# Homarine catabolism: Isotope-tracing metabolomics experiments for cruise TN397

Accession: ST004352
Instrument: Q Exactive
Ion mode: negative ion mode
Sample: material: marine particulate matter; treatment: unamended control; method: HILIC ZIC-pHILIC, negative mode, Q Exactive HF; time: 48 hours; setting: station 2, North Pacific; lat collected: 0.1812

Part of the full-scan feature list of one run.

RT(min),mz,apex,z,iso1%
9.33,201.0778,5.4e4,-,-
9.33,92.0324,4.3e4,-,-
9.33,126.0299,3.8e4,-,-
9.34,155.9104,1.8e5,-,-
9.34,116.0343,3.9e4,-,-
9.36,412.1478,9.9e4,-,-
9.36,155.0107,5.7e4,-,-
9.37,61.0174,3.2e5,-,-
9.37,167.0125,2.5e5,-,-
9.37,99.0189,1.7e5,-,-
9.37,94.9560,4.2e4,-,-
9.39,330.9194,1.3e5,-,-
9.39,162.0769,9.4e4,-,-
9.40,135.9442,2.8e5,-,-
9.40,312.9088,7.9e4,-,-
9.40,293.1148,5.6e4,-,-
9.40,185.9491,3.8e4,-,-
9.42,188.0929,5.2e4,-,-
9.45,61.0270,6.2e4,-,-
9.46,96.9209,9.8e4,-,-
9.48,201.0778,3.8e4,-,-
9.51,117.0185,4.6e4,-,-
9.52,114.0549,3.4e5,-,-
9.52,175.0718,1.4e5,-,-
9.52,216.0988,1.1e5,-,-
9.52,182.0930,7.3e4,-,-
9.54,94.9240,4.0e5,-,-
9.54,248.0536,2.4e5,-,-
9.54,196.0646,1.8e5,-,-
9.54,134.8644,5.1e4,-,-
9.54,108.9364,4.4e4,-,-
9.56,76.9869,2.9e5,-,-
9.56,108.0192,1.4e5,-,-
9.56,96.0080,7.3e4,-,-
9.56,151.0617,4.6e4,-,-
9.56,143.0454,4.5e4,-,-
9.57,61.0022,1.3e5,-,-
9.57,96.9206,6.5e4,-,-
9.57,94.0400,4.2e4,-,-
9.57,160.0276,4.0e4,-,-
9.59,156.0560,5.1e4,-,-
9.59,225.0892,4.7e4,-,-
9.59,209.9756,4.1e4,-,-
9.60,122.0349,2.0e5,-,-
9.60,158.0717,4.2e4,-,-
9.62,156.9970,1.7e5,-,-
9.62,156.0045,1.5e5,-,-
9.62,259.1302,9.5e4,-,-
9.62,98.0348,5.5e4,-,-
9.62,137.0460,5.1e4,-,-
9.62,207.9785,4.8e4,-,-
9.62,148.0620,3.9e4,-,-
9.63,288.9092,7.3e4,-,-
9.63,202.0731,5.7e4,-,-
9.63,228.0697,3.8e4,-,-
9.65,286.9122,1.7e5,-,-
9.65,183.0671,4.3e4,-,-
9.65,174.0668,3.9e4,-,-
9.66,232.9246,8.6e4,-,-
9.66,61.0271,4.6e4,-,-
9.68,61.0011,1.8e5,-,-
9.68,198.0437,4.5e4,-,-
9.68,480.9093,4.3e4,-,-
9.69,318.0613,2.1e5,-,-
9.69,282.0846,1.8e5,-,-
9.69,320.0583,7.3e4,-,-
9.71,278.0474,6.5e4,-,-
9.71,145.0610,6.2e4,-,-
9.72,115.0754,1.2e5,-,-
9.75,122.0349,2.5e5,-,-
9.75,180.0660,1.2e5,-,-
9.75,142.0402,5.3e4,-,-
9.75,112.9844,4.3e4,-,-
9.75,117.0190,4.1e4,-,-
9.77,189.0777,1.0e5,-,-
9.77,186.0435,6.0e4,-,-
9.77,157.0054,4.9e4,-,-
9.77,188.0574,4.3e4,-,-
9.79,61.9982,5.8e4,-,-
9.80,76.9868,3.0e5,-,-
9.83,259.9363,6.4e4,-,-
9.83,205.0828,5.5e4,-,-
9.85,146.8659,9.0e4,-,-
9.85,245.1143,4.9e4,-,-
9.88,187.0971,9.4e4,-,-
9.89,150.0552,1.0e5,-,-
9.89,91.0210,7.8e4,-,-
9.89,451.1436,4.1e4,-,-
9.91,110.9250,2.1e5,-,-
9.91,125.0347,1.1e5,-,-
9.91,172.0621,8.9e4,-,-
9.91,280.0596,8.1e4,-,-
9.91,412.1478,5.1e4,-,-
9.91,160.0277,4.8e4,-,-
9.92,80.9640,2.3e5,-,-
9.92,61.0175,1.3e5,-,-
9.92,99.0188,1.1e5,-,-
9.92,282.0568,4.2e4,-,-
9.94,452.1372,6.8e4,-,-
9.95,450.1402,1.6e5,-,-
9.95,414.1637,1.1e5,-,-
9.97,168.0329,6.5e4,-,-
9.97,162.0303,3.8e4,-,-
9.98,87.9715,3.4e5,-,-
10.00,91.0210,8.1e4,-,-
10.00,61.0027,3.8e4,-,-
10.03,177.0399,5.6e4,-,-
10.05,61.0167,2.6e5,-,-
10.05,172.0277,1.2e5,-,-
10.05,143.0453,1.0e5,-,-
10.05,80.0243,1.0e5,-,-
10.05,105.0182,8.6e4,-,-
10.05,195.0439,5.1e4,-,-
10.05,116.0011,5.0e4,-,-
10.05,146.0545,4.6e4,-,-
10.06,89.9685,2.5e5,-,-
10.06,66.0085,2.4e5,-,-
10.06,202.0404,1.1e5,-,-
10.06,99.0188,9.8e4,-,-
10.06,141.0661,9.3e4,-,-
10.06,160.0509,6.5e4,-,-
10.06,168.0605,5.4e4,-,-
10.06,131.0008,4.7e4,-,-
10.06,213.0892,4.6e4,-,-
10.06,93.0196,4.0e4,-,-
10.06,216.0888,3.8e4,-,-
10.09,166.0635,1.6e5,-,-
10.09,149.0448,1.1e5,-,-
10.09,253.0931,1.0e5,-,-
10.11,204.0375,8.6e4,-,-
10.11,292.0704,4.2e4,-,-
10.12,155.0107,1.4e5,-,-
10.15,61.0174,1.3e5,-,-
10.17,164.0380,8.2e4,-,-
10.21,61.0014,8.0e4,-,-
10.21,277.0867,3.8e4,-,-
10.23,61.0167,2.4e5,-,-
10.24,187.0610,1.3e5,-,-
10.29,99.0076,4.9e4,-,-
10.32,146.0814,4.4e4,-,-
10.35,216.0889,4.0e4,-,-
10.35,332.4786,3.9e4,-,-
10.38,196.0741,4.9e4,-,-
10.40,327.1202,2.5e5,1,15
10.43,273.1209,7.0e4,-,-
10.43,694.6682,3.8e4,-,-
10.44,99.0188,8.9e4,-,-
10.46,245.1144,5.1e4,-,-
10.49,127.0503,2.2e5,-,-
10.50,123.9483,1.9e5,-,-
10.50,225.0168,4.9e4,-,-
10.52,152.9950,5.6e4,-,-
10.52,308.0855,4.4e4,-,-
10.52,232.0938,3.9e4,-,-
10.54,91.9656,1.2e5,-,-
10.54,270.1117,1.0e5,-,-
10.54,570.9934,5.7e4,-,-
10.54,695.3339,4.9e4,-,-
10.54,498.9914,4.2e4,-,-
10.55,463.9882,8.7e4,-,-
10.55,163.0274,3.8e4,-,-
10.57,167.0203,1.7e5,-,-
10.57,306.0884,7.4e4,-,-
10.57,307.1038,6.0e4,-,-
10.57,165.0399,4.9e4,-,-
10.58,191.0557,1.4e5,-,-
10.58,96.9210,7.3e4,-,-
10.58,338.9663,5.4e4,-,-
10.58,340.9633,4.2e4,-,-
10.60,112.9982,1.5e5,-,-
10.60,149.0446,1.5e5,-,-
10.60,466.9838,6.9e4,-,-
10.60,112.9845,6.1e4,-,-
10.60,93.0196,3.9e4,-,-
10.60,191.0669,3.9e4,-,-
10.61,154.0267,4.0e4,-,-
10.61,381.4879,4.0e4,-,-
10.61,499.6571,3.8e4,-,-
10.63,624.9949,4.9e4,-,-
10.63,260.0780,4.6e4,-,-
10.64,160.0608,1.6e5,-,-
10.64,357.9820,7.5e4,-,-
10.64,838.0067,6.7e4,1,31
10.64,836.6756,4.9e4,-,-
10.66,329.4831,1.5e5,-,-
10.67,203.0558,1.6e5,-,-
10.67,355.9847,1.5e5,-,-
10.67,277.0932,1.5e5,-,-
10.67,409.9864,1.4e5,-,-
10.67,489.4914,6.9e4,-,-
10.67,408.9878,6.8e4,-,-
10.67,623.9965,6.1e4,-,-
10.67,437.4865,5.9e4,-,-
10.67,543.4933,5.2e4,-,-
10.69,125.9454,2.7e5,-,-
10.69,345.1307,2.7e5,1,13
10.69,301.9829,2.6e5,-,-
10.69,303.9799,2.1e5,-,-
10.69,462.9900,2.0e5,-,-
10.69,331.4801,8.7e4,-,-
10.69,411.9836,8.1e4,-,-
10.69,383.4849,7.7e4,-,-
10.69,436.4881,6.6e4,-,-
10.69,622.9983,6.3e4,-,-
10.69,836.0095,5.2e4,-,-
10.69,544.4918,5.1e4,1,50
10.69,435.4896,5.0e4,-,-
10.69,569.9947,4.9e4,-,-
10.69,730.0039,4.2e4,-,-
10.69,568.9961,4.2e4,-,-
10.69,594.4997,4.2e4,-,-
10.71,354.9862,1.6e5,-,-
10.71,250.9765,1.6e5,-,-
10.71,328.4846,1.5e5,-,-
10.71,305.9770,9.5e4,-,-
10.71,461.9916,6.6e4,-,-
10.71,490.4899,5.8e4,-,-
10.71,488.4933,5.2e4,-,-
10.71,301.1408,4.7e4,-,-
10.71,492.4874,3.9e4,-,-
10.73,108.9187,1.9e5,-,-
10.73,246.9823,1.5e5,-,-
10.73,407.9893,1.1e5,-,-
10.73,327.4862,9.6e4,-,-
10.73,199.9698,9.5e4,-,-
10.73,250.0489,6.8e4,-,-
10.73,410.9849,6.7e4,-,-
10.73,358.9804,6.4e4,-,-
10.73,694.6678,6.0e4,-,-
10.73,694.0023,3.9e4,-,-
10.74,197.9728,4.1e5,-,-
10.74,144.9691,3.4e5,-,-
10.74,123.9483,2.5e5,-,-
10.74,106.9217,1.8e5,-,-
10.74,356.9831,1.7e5,-,-
10.74,515.9932,9.5e4,-,-
10.74,127.9424,9.1e4,-,-
10.74,517.9899,7.0e4,-,-
10.74,110.9158,6.6e4,-,-
10.74,382.4862,6.1e4,-,-
10.74,596.4964,5.9e4,-,-
10.74,352.9891,5.1e4,-,-
10.74,491.4886,5.0e4,-,-
10.74,384.4836,4.9e4,-,-
10.74,513.9963,4.7e4,-,-
10.76,66.0086,2.6e5,-,-
10.76,108.0193,1.4e5,-,-
10.76,299.9859,1.4e5,-,-
10.76,172.0277,1.3e5,-,-
10.76,330.4816,1.2e5,-,-
10.76,252.9736,6.0e4,-,-
10.76,155.0012,5.7e4,-,-
10.76,353.9879,5.7e4,-,-
10.76,516.9915,5.5e4,-,-
10.76,195.0439,5.5e4,-,-
10.76,597.4949,5.3e4,-,-
10.76,598.4935,4.6e4,-,-
10.76,621.9997,4.5e4,-,-
10.76,137.0459,4.1e4,-,-
10.76,169.0513,3.8e4,-,-
10.77,131.0354,3.3e5,-,-
10.77,122.0349,2.5e5,-,-
10.77,146.8659,1.7e5,-,-
10.77,144.8688,1.7e5,-,-
10.77,464.9868,1.4e5,-,-
10.77,460.9930,1.1e5,-,-
10.77,135.0666,9.2e4,-,-
10.77,99.0188,8.1e4,-,-
10.77,186.0434,7.9e4,-,-
10.77,200.0938,7.3e4,-,-
10.77,179.0565,6.5e4,-,-
10.77,178.0617,5.5e4,-,-
10.77,595.4979,5.0e4,-,-
10.77,143.0354,4.2e4,-,-
10.77,625.9933,4.2e4,-,-
10.79,90.0086,2.2e5,-,-
10.79,107.0370,5.1e4,-,-
10.79,115.0291,4.9e4,-,-
10.79,213.0891,4.1e4,-,-
10.82,94.9240,3.8e5,-,-
10.82,96.9210,6.7e4,-,-
10.82,148.8629,6.5e4,-,-
10.83,191.0192,9.2e4,-,-
10.83,97.0184,5.3e4,-,-
10.85,184.0069,2.0e5,-,-
10.85,126.9026,1.2e5,-,-
10.85,114.9193,9.4e4,-,-
10.85,108.9008,3.9e4,-,-
10.87,190.0718,1.3e5,-,-
10.87,286.9122,1.1e5,-,-
10.87,189.0877,9.6e4,-,-
10.88,155.9104,2.7e5,-,-
10.88,134.8827,1.6e5,-,-
10.88,305.0881,1.1e5,-,-
10.88,181.9656,9.4e4,-,-
10.88,232.9246,8.4e4,-,-
10.88,288.9093,6.4e4,-,-
10.88,218.0780,6.0e4,-,-
10.90,130.9563,2.9e5,-,-
10.90,217.9299,2.8e5,-,-
10.90,219.0453,2.7e5,-,-
10.90,219.9270,2.5e5,-,-
10.90,157.9075,2.2e5,-,-
10.90,92.9588,2.1e5,-,-
10.90,136.8907,1.9e5,-,-
10.90,132.9534,1.7e5,-,-
10.90,209.9339,1.0e5,-,-
10.90,306.9687,8.8e4,-,-
10.90,108.9364,8.3e4,-,-
10.90,135.8939,7.9e4,-,-
10.90,330.9196,7.7e4,-,-
10.90,312.9090,6.2e4,-,-
10.90,159.9833,4.2e4,-,-
10.91,253.0931,1.9e5,1,18
10.91,94.9559,1.3e5,-,-
10.91,249.0223,1.2e5,-,-
10.91,247.0404,8.1e4,-,-
10.91,169.8334,7.3e4,-,-
10.91,74.9607,6.4e4,-,-
10.91,100.9700,5.9e4,-,-
10.91,157.0114,5.4e4,-,-
10.93,181.0712,1.7e5,-,-
10.93,271.0042,9.7e4,-,-
10.93,167.8360,6.8e4,-,-
10.93,346.0563,4.8e4,-,-
10.94,122.0349,2.6e5,-,-
10.94,79.9562,2.3e5,-,-
10.94,125.0058,6.4e4,-,-
10.94,68.0242,4.9e4,-,-
10.94,174.0667,4.1e4,-,-
10.96,147.0668,2.0e5,-,-
10.96,214.0800,8.2e4,-,-
10.96,61.0269,8.1e4,-,-
10.96,184.0622,7.3e4,-,-
10.97,163.9866,5.9e4,-,-
10.99,297.9728,9.1e4,-,-
10.99,183.0671,6.5e4,-,-
10.99,181.9974,5.6e4,-,-
10.99,115.0292,4.1e4,-,-
10.99,99.0440,4.0e4,-,-
11.00,61.0101,4.4e4,-,-
11.02,330.0614,1.3e5,-,-
11.02,225.0893,6.0e4,-,-
11.02,112.0142,4.9e4,-,-
11.02,228.0888,4.5e4,-,-
11.04,97.0396,1.7e5,-,-
11.04,195.0506,1.1e5,-,-
11.04,165.0775,5.5e4,-,-
11.05,61.0175,3.4e5,-,-
11.07,127.0503,5.4e4,-,-
11.08,122.0349,2.5e5,-,-
11.08,140.9647,5.9e4,-,-
11.08,167.0569,4.7e4,-,-
11.08,94.0400,4.2e4,-,-
11.08,188.0933,3.8e4,-,-
11.10,154.0614,2.9e5,-,-
11.10,95.9750,2.0e5,-,-
11.10,61.0269,8.1e4,-,-
11.10,259.9363,6.7e4,-,-
11.10,146.0544,5.0e4,-,-
11.10,143.0705,4.8e4,-,-
11.11,118.0400,3.0e5,-,-
11.11,144.0558,1.3e5,-,-
11.11,146.0715,1.2e5,-,-
11.11,148.9610,7.4e4,-,-
11.11,158.0464,7.3e4,-,-
11.11,158.0716,6.3e4,-,-
11.11,110.0237,5.1e4,-,-
11.11,137.0460,5.0e4,-,-
11.11,156.0559,4.6e4,-,-
11.11,203.0933,4.2e4,-,-
11.11,116.0344,4.0e4,-,-
11.13,210.0783,5.9e4,-,-
11.14,321.0497,2.4e5,-,-
11.14,165.0398,1.6e5,-,-
11.14,204.0885,5.2e4,-,-
11.17,215.0326,2.1e5,-,-
11.17,95.0603,4.1e4,-,-
11.19,174.9541,5.7e4,-,-
11.20,286.1067,1.2e5,-,-
11.20,145.0134,1.2e5,-,-
11.20,250.1297,6.7e4,-,-
11.20,361.1257,5.7e4,-,-
11.22,85.0283,3.6e5,-,-
11.22,191.0559,1.5e5,-,-
11.22,72.9919,1.2e5,-,-
11.22,228.0642,9.2e4,-,-
11.22,236.1140,8.4e4,-,-
11.22,193.0174,3.8e4,-,-
11.23,178.0364,9.3e4,-,-
11.23,288.1038,4.2e4,-,-
11.25,101.0597,1.8e5,-,-
11.27,122.0349,3.3e5,-,-
11.27,237.0615,8.0e4,-,-
11.27,217.0297,7.9e4,-,-
11.27,84.0273,6.5e4,-,-
11.27,148.0621,4.1e4,-,-
11.27,143.0341,4.0e4,-,-
11.30,151.0392,4.4e4,-,-
11.31,61.0269,9.6e4,-,-
